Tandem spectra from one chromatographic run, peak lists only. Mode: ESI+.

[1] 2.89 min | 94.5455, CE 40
strong (>30%): 62.024 71.030
medium (5-30%): 63.023 72.028 82.014
weak (<5%): 53.019 53.039 67.055 77.039 78.037 80.035 81.034 83.015

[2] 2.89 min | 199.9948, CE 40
strong (>30%): 154.041
medium (5-30%): 118.065 119.073 155.045
weak (<5%): 91.054 141.010

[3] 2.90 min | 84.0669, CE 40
strong (>30%): 63.023 72.028
medium (5-30%): 56.050 56.058
weak (<5%): 53.003 55.055 56.965 67.054 71.029 80.998 81.033

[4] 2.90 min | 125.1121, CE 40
strong (>30%): 84.960 125.112
medium (5-30%): 102.022 106.073 107.079
weak (<5%): 84.011 97.095 98.059 98.101 105.068 108.044 108.086

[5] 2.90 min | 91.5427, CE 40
strong (>30%): 65.039 73.047
medium (5-30%): 56.965 71.029 72.937 74.048 82.014 84.012

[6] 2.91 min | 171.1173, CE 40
strong (>30%): 87.994 88.991 106.004 107.001 125.112
medium (5-30%): 68.983 69.983 70.980 83.015 86.993 105.004 111.010 112.006 124.106 126.115 129.020 130.017 148.052

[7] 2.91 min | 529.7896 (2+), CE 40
strong (>30%): 84.045 84.081 86.097 129.102 130.050 147.076 473.245 473.750 529.791
medium (5-30%): 102.055 171.112 183.150 211.144 241.083 258.104 474.248 520.784 521.280

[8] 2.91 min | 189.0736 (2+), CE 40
strong (>30%): 68.983 86.993 105.003
medium (5-30%): 86.096 87.994 106.004 119.069 145.084 146.060 147.050 147.063 148.051 165.060 171.063 189.073
weak (<5%): 118.065 123.014 144.078

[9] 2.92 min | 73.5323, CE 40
strong (>30%): 55.055 62.024 71.030
medium (5-30%): 61.011 62.525 71.530 72.028
weak (<5%): 55.018 56.050 56.058 56.441 57.034 57.058 57.776 58.443 62.991 63.023 69.780

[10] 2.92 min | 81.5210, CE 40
strong (>30%): 62.024 71.030
medium (5-30%): 79.055
weak (<5%): 53.019 53.039 56.965 78.037

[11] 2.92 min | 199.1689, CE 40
strong (>30%): 154.041
medium (5-30%): 118.065 119.073
weak (<5%): 91.054 141.010

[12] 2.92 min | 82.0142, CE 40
strong (>30%): 62.024 71.030
medium (5-30%): 55.055 82.014
weak (<5%): 53.019 56.965 78.038 80.035

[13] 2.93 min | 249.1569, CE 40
strong (>30%): 161.096 249.156
medium (5-30%): 118.077 133.064 150.066 176.119
weak (<5%): 65.899 70.065 137.045 160.123 161.125 162.098

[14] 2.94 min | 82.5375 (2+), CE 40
strong (>30%): 62.024 71.030
medium (5-30%): 55.055 62.525 63.023 71.530 72.028 100.024
weak (<5%): 50.516 53.019 73.532 78.038 80.035 82.537 101.025 102.022 118.036

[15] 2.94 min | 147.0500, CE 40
strong (>30%): 68.983 70.036 74.898 84.081 86.993 105.004 105.069 119.069 119.086

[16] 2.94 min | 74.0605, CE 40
strong (>30%): 71.030 74.060
medium (5-30%): 62.024 71.530 72.028
weak (<5%): 53.019 56.050 56.058 56.965 57.034 62.525 63.023

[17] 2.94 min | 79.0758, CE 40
strong (>30%): 53.039 63.998
medium (5-30%): 50.273 51.024 53.003 56.965 60.987 61.011 62.019 77.039

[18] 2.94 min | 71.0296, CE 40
strong (>30%): 55.055 62.024 71.030
medium (5-30%): 53.003 57.058 62.525

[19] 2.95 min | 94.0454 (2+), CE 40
strong (>30%): 62.024 71.030
medium (5-30%): 62.525 63.023 71.530 72.028 82.014 100.025
weak (<5%): 50.517 53.020 67.055 73.532 78.037 80.035 80.535 82.537

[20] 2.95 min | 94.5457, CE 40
strong (>30%): 62.024 71.030
medium (5-30%): 63.023 72.028 82.014
weak (<5%): 53.019 67.055 77.039 78.037 80.035 83.015 84.011

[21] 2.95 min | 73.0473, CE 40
strong (>30%): 55.055 62.024 71.030 73.047
medium (5-30%): 56.050 57.034 61.011 62.525 71.530
weak (<5%): 53.019 55.018 56.058 62.990

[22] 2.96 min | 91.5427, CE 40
strong (>30%): 65.039 73.047
medium (5-30%): 56.965 62.024 71.029 72.937 74.047 82.014
weak (<5%): 72.028

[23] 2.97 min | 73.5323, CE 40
strong (>30%): 62.024 71.030
medium (5-30%): 55.055 56.050 61.011 62.525 71.530 72.028
weak (<5%): 50.517 53.039 55.019 56.058 56.470 57.034 62.990 63.023

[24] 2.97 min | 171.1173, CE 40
strong (>30%): 69.983 70.980 87.994 88.990 106.004 107.001 125.112
medium (5-30%): 68.983 84.012 86.993 105.003 111.010 112.006 124.106 129.020 130.017 148.051 149.048

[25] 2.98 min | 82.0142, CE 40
strong (>30%): 62.024 71.030
medium (5-30%): 55.055 82.014
weak (<5%): 53.019 56.965 78.037 80.035

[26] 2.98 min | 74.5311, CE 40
strong (>30%): 56.050 57.034 62.525 63.023 71.530 72.028
medium (5-30%): 56.863 56.965 58.029 71.030

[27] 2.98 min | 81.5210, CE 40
strong (>30%): 62.024 71.030
medium (5-30%): 79.055
weak (<5%): 53.019 53.039 56.965 78.037

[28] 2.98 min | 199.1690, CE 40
strong (>30%): 154.042
medium (5-30%): 118.065 119.073
weak (<5%): 91.054 141.010 154.064

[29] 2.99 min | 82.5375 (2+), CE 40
strong (>30%): 62.024 71.030
medium (5-30%): 55.055 62.525 63.023 71.530 72.028 100.025
weak (<5%): 50.516 53.019 73.532 78.037 80.035 82.537 101.025 102.022 118.036

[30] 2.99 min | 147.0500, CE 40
strong (>30%): 68.983 86.993 91.054 105.004 119.068

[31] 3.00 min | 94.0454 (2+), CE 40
strong (>30%): 62.024 71.030
medium (5-30%): 62.525 71.530 72.028 82.014 100.024
weak (<5%): 50.516 53.019 63.023 67.055 73.532 78.037 80.035 82.538

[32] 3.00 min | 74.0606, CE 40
strong (>30%): 71.030 74.060
medium (5-30%): 62.024 71.530 72.028
weak (<5%): 53.019 56.050 56.965 57.034 58.029 62.525 63.023

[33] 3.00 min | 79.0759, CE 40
strong (>30%): 53.039 63.998
medium (5-30%): 51.024 53.003 56.965 60.987 61.011 77.039 77.093

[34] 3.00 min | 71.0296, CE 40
strong (>30%): 55.055 62.024 71.030
medium (5-30%): 53.003 55.018 57.058 62.525 63.023

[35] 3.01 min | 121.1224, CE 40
strong (>30%): 58.000 65.039 79.055 91.055 93.070 95.049 104.058 107.027 107.074

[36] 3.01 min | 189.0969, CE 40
strong (>30%): 68.983 86.993 105.003 147.051
medium (5-30%): 69.983 87.994 106.004 119.069 148.052 165.061
weak (<5%): 86.097 118.066 123.014 129.041 145.083 146.060 149.049 171.065

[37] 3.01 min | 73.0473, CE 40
strong (>30%): 55.055 62.024 71.030 73.047
medium (5-30%): 56.050 61.011 62.525 71.530
weak (<5%): 52.490 55.019 56.059 57.034 62.990

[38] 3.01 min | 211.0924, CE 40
strong (>30%): 68.983 70.066 86.994 105.004 128.020 147.050
medium (5-30%): 86.097 110.008 142.124 197.042

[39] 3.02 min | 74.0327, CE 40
strong (>30%): 62.024 71.030
medium (5-30%): 56.050 57.034 62.525 63.023 71.530 72.028
weak (<5%): 56.965 59.225 62.739

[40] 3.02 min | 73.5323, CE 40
strong (>30%): 62.024 71.030
medium (5-30%): 55.055 56.050 61.011 62.525 71.530 72.028
weak (<5%): 55.018 56.057 57.034 62.990 63.023 65.284

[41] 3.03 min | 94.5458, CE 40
strong (>30%): 62.024 71.030
medium (5-30%): 63.023 72.028 82.014
weak (<5%): 53.019 67.055 77.039 78.037 80.035 83.015 84.012

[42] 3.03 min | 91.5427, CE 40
strong (>30%): 65.039 73.047
medium (5-30%): 56.965 62.024 71.029 72.937 74.047 82.014
weak (<5%): 65.013 70.998

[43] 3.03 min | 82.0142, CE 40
strong (>30%): 62.024 71.030
medium (5-30%): 55.055 82.014
weak (<5%): 53.019 56.965 78.038 80.035

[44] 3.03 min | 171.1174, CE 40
strong (>30%): 69.983 70.980 87.994 88.990 106.004 107.001 125.112 129.020 130.017
medium (5-30%): 68.982 83.015 86.993 105.003 111.010 112.006 124.106 148.052 149.048

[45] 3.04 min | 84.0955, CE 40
strong (>30%): 63.023 72.028
medium (5-30%): 56.050
weak (<5%): 53.003 55.055 56.058 56.965 57.070 67.054 68.025 71.952 81.033

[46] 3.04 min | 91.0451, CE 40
strong (>30%): 56.965 73.047
medium (5-30%): 65.039 71.029 72.937 82.014
weak (<5%): 70.013 70.998 74.046

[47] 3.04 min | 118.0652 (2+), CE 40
strong (>30%): 91.054 118.065
medium (5-30%): 58.066 59.073 72.081
weak (<5%): 55.055 58.954 79.055 86.685 92.061 95.049 99.979 104.049

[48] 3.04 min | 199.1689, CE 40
strong (>30%): 154.042
medium (5-30%): 118.065 119.073
weak (<5%): 91.054 141.010 154.064

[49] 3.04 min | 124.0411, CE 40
strong (>30%): 102.022 106.073 107.080 124.039
medium (5-30%): 80.050 81.054 83.015 84.012 95.994 96.044 97.094 98.101 101.026 105.068

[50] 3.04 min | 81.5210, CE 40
strong (>30%): 62.024 71.030
medium (5-30%): 79.055
weak (<5%): 53.019 53.039 56.965 78.037

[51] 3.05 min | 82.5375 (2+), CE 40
strong (>30%): 62.024 71.030
medium (5-30%): 55.055 62.525 71.530 72.028 100.025
weak (<5%): 50.516 53.019 63.023 78.037 80.035 82.537 101.026 102.022 118.035

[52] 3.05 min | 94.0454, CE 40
strong (>30%): 62.024 71.030
medium (5-30%): 72.028 82.014
weak (<5%): 63.023 67.054 78.037 80.035

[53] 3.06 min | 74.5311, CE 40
strong (>30%): 56.050 57.034 62.525 71.530 72.028
medium (5-30%): 56.058 56.965 58.030 63.023 71.030

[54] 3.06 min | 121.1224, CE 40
strong (>30%): 65.039 79.055 91.055 93.070 103.055 104.057 105.070 107.074
medium (5-30%): 98.021

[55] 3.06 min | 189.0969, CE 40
strong (>30%): 68.983 86.993 105.003 147.047
medium (5-30%): 69.984 87.994 106.005 119.069 123.014 148.051 165.062
weak (<5%): 86.097 107.002 118.065 129.040 145.085 146.060 171.064

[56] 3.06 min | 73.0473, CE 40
strong (>30%): 62.024 71.029 73.047
medium (5-30%): 55.055 61.010 71.530
weak (<5%): 55.019 56.050 56.058 57.034 61.005 62.525 62.990

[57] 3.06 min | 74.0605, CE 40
strong (>30%): 62.024 71.030 74.060
medium (5-30%): 57.034 71.530 72.028
weak (<5%): 50.517 55.511 56.050 56.058 56.965 58.029 62.525 63.023

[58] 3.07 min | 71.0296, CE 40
strong (>30%): 55.055 62.024 71.030
medium (5-30%): 53.003 55.019 57.058 62.525
weak (<5%): 54.952 65.667

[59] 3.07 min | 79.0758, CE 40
strong (>30%): 53.039
medium (5-30%): 51.024 52.019 53.003 56.965 58.466 61.011 63.998 75.904 77.039

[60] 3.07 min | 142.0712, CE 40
strong (>30%): 56.943 58.998 100.024 113.964 117.040
medium (5-30%): 58.066 60.951 72.938 77.009 82.014 83.015 86.071 97.969 101.976 115.011 119.055 119.988 137.997

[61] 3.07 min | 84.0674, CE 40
strong (>30%): 63.023 72.028
medium (5-30%): 56.050
weak (<5%): 53.003 55.055 56.058 56.965 67.055 81.033

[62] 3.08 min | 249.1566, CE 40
strong (>30%): 161.096 249.155
medium (5-30%): 118.078 133.063 137.044 150.066 160.126 162.099 176.117
weak (<5%): 68.982 70.065 74.881 117.069

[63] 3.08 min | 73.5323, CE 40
strong (>30%): 62.024 71.030
medium (5-30%): 55.055 56.050 61.011 62.525 71.530 72.028
weak (<5%): 55.018 56.058 62.990 63.023

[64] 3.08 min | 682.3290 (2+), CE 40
strong (>30%): 129.102 682.330
medium (5-30%): 129.124 130.105 171.112 181.096 337.221 355.232 625.798 835.380 1009.401 1010.420 1122.498
weak (<5%): 129.068 197.165 242.150 303.069 317.470

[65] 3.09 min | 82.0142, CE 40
strong (>30%): 62.024 71.030
medium (5-30%): 55.055 82.014
weak (<5%): 53.019 56.965 78.037 80.035

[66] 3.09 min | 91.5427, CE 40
strong (>30%): 73.047
medium (5-30%): 56.965 62.024 65.039 71.029 72.937 80.036 82.014
weak (<5%): 61.011 66.022 74.047 76.943

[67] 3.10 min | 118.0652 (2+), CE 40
strong (>30%): 91.055 118.065
medium (5-30%): 58.066 59.074 72.081
weak (<5%): 55.054 56.283 58.954 99.981 104.049 183.343 216.115

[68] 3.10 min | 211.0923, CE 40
strong (>30%): 68.983 70.065 82.013 86.993 105.003 110.008 128.019 147.050

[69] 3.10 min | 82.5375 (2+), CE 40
strong (>30%): 62.024 71.030
medium (5-30%): 55.055 62.525 63.023 71.530 72.028 100.024
weak (<5%): 50.517 53.019 73.532 78.037 80.035 82.537 101.026 102.022 118.035

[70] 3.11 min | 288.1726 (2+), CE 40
strong (>30%): 70.065 72.081 84.081 86.097 88.040 129.102
medium (5-30%): 82.964 83.286 132.102 191.987 192.986 303.047 359.265

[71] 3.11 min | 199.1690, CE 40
strong (>30%): 154.041
medium (5-30%): 118.065 119.073
weak (<5%): 91.054 141.010

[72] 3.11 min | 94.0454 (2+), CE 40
strong (>30%): 62.024 71.030
medium (5-30%): 62.525 63.023 71.530 72.028 82.014 100.025
weak (<5%): 50.516 67.055 73.532 78.037 80.035 82.537

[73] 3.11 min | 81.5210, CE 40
strong (>30%): 62.024 71.030
medium (5-30%): 79.055
weak (<5%): 53.019 53.039 56.965 78.037

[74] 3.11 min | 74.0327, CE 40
strong (>30%): 62.024 71.029
medium (5-30%): 56.050 57.034 62.525 63.023 71.530 72.028
weak (<5%): 50.517 70.526

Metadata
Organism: Homo sapiens
MS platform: Thermo Orbitrap Exploris 120
Sample: material: whole blood; method: positive ion mode, C18; chromatography: Reversed phase; ACQUITY UPLC BEH C18 (100 x 2.1mm,1.7um)
Project: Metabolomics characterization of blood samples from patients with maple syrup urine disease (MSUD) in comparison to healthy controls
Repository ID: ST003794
